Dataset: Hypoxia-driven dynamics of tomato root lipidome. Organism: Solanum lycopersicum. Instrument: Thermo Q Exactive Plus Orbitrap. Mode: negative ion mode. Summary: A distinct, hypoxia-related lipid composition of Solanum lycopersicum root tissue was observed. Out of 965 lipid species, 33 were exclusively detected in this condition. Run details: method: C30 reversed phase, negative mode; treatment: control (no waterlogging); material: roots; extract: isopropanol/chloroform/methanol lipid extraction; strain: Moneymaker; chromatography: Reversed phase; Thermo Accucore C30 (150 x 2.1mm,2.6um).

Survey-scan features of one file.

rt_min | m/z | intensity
11.22 | 741.4713 | 7.0e4
11.22 | 112.9977 | 6.9e4
11.24 | 710.4770 | 1.2e5
11.24 | 974.4753 | 6.0e4
11.33 | 887.5142 | 3.2e5
11.33 | 889.5205 | 6.1e4
11.35 | 973.4746 | 8.0e4
11.35 | 972.4762 | 5.6e4
11.37 | 146.9224 | 3.2e5
11.40 | 113.9249 | 4.6e5
11.41 | 112.9977 | 5.6e4
11.44 | 877.2160 | 5.1e5
11.45 | 113.9249 | 4.6e5
11.45 | 239.0595 | 1.2e5
11.45 | 313.0787 | 6.2e4
11.45 | 223.0281 | 5.8e4
11.46 | 933.5045 | 4.5e5
11.46 | 888.5177 | 1.9e5
11.50 | 239.1288 | 8.2e4
11.50 | 101.9399 | 6.2e4
11.52 | 789.5152 | 8.9e4
11.55 | 121.0281 | 2.6e5
11.55 | 112.9448 | 1.4e5
11.55 | 113.0243 | 6.7e4
11.55 | 116.8857 | 6.7e4
11.58 | 134.8934 | 4.1e5
11.58 | 226.9782 | 1.9e5
11.58 | 112.9883 | 1.7e5
11.58 | 739.4562 | 1.2e5
11.58 | 260.8990 | 1.2e5
11.58 | 198.8638 | 1.1e5
11.58 | 274.8959 | 1.0e5
11.58 | 333.8561 | 9.1e4
11.58 | 210.9159 | 7.7e4
11.58 | 188.8870 | 7.7e4
11.58 | 144.9281 | 7.5e4
11.58 | 200.8506 | 6.1e4
11.58 | 242.9057 | 5.3e4
11.58 | 144.9276 | 5.2e4
11.58 | 158.9650 | 5.0e4
11.61 | 100.9245 | 4.2e5
11.61 | 259.9008 | 3.8e5
11.61 | 199.8504 | 3.1e5
11.61 | 782.4982 | 2.1e5
11.61 | 256.9063 | 2.1e5
11.61 | 303.8986 | 2.0e5
11.61 | 112.9803 | 1.4e5
11.61 | 115.9593 | 1.3e5
11.61 | 765.4731 | 1.3e5
11.61 | 115.9159 | 1.2e5
11.61 | 336.8558 | 1.2e5
11.61 | 341.8574 | 1.2e5
11.61 | 116.9237 | 9.8e4
11.61 | 334.8551 | 9.4e4
11.61 | 417.8757 | 8.5e4
11.61 | 655.4352 | 7.9e4
11.61 | 338.8577 | 6.9e4
11.61 | 112.9976 | 6.5e4
11.61 | 335.8563 | 6.2e4
11.61 | 407.1688 | 5.8e4
11.61 | 159.9817 | 5.5e4
11.63 | 819.5007 | 2.9e5
11.63 | 812.5456 | 2.6e5
11.63 | 213.9103 | 1.5e5
11.63 | 115.9151 | 1.4e5
11.63 | 160.9345 | 8.6e4
11.63 | 257.9084 | 6.9e4
11.63 | 206.9722 | 6.3e4
11.63 | 711.4800 | 5.8e4
11.66 | 765.5163 | 1.4e5
11.66 | 600.4667 | 6.4e4
11.66 | 740.5248 | 5.7e4
11.66 | 206.8827 | 5.3e4
11.68 | 146.9222 | 3.7e5
11.68 | 643.1788 | 2.7e5
11.71 | 736.5613 | 1.0e5
11.71 | 158.9104 | 8.8e4
11.71 | 736.5478 | 6.9e4
11.74 | 112.9456 | 1.1e5
11.74 | 158.9833 | 5.1e4
11.74 | 116.8866 | 5.0e4
11.77 | 369.3376 | 3.1e5
11.77 | 791.5318 | 2.5e5
11.77 | 813.5481 | 1.3e5
11.82 | 698.4773 | 5.5e5
11.85 | 885.4227 | 1.1e5
11.85 | 836.4179 | 1.1e5
11.87 | 383.2595 | 2.9e5
11.87 | 884.4230 | 7.3e4
11.90 | 158.9673 | 1.9e5
11.90 | 731.4877 | 1.8e5
11.92 | 774.5297 | 5.0e5
11.92 | 769.5032 | 3.8e5
11.92 | 829.5139 | 1.4e5
11.92 | 115.9152 | 1.3e5
11.92 | 207.1385 | 9.3e4
11.92 | 728.4879 | 7.9e4
11.92 | 479.3743 | 5.3e4
11.95 | 740.4877 | 5.0e5
11.95 | 843.4126 | 8.8e4
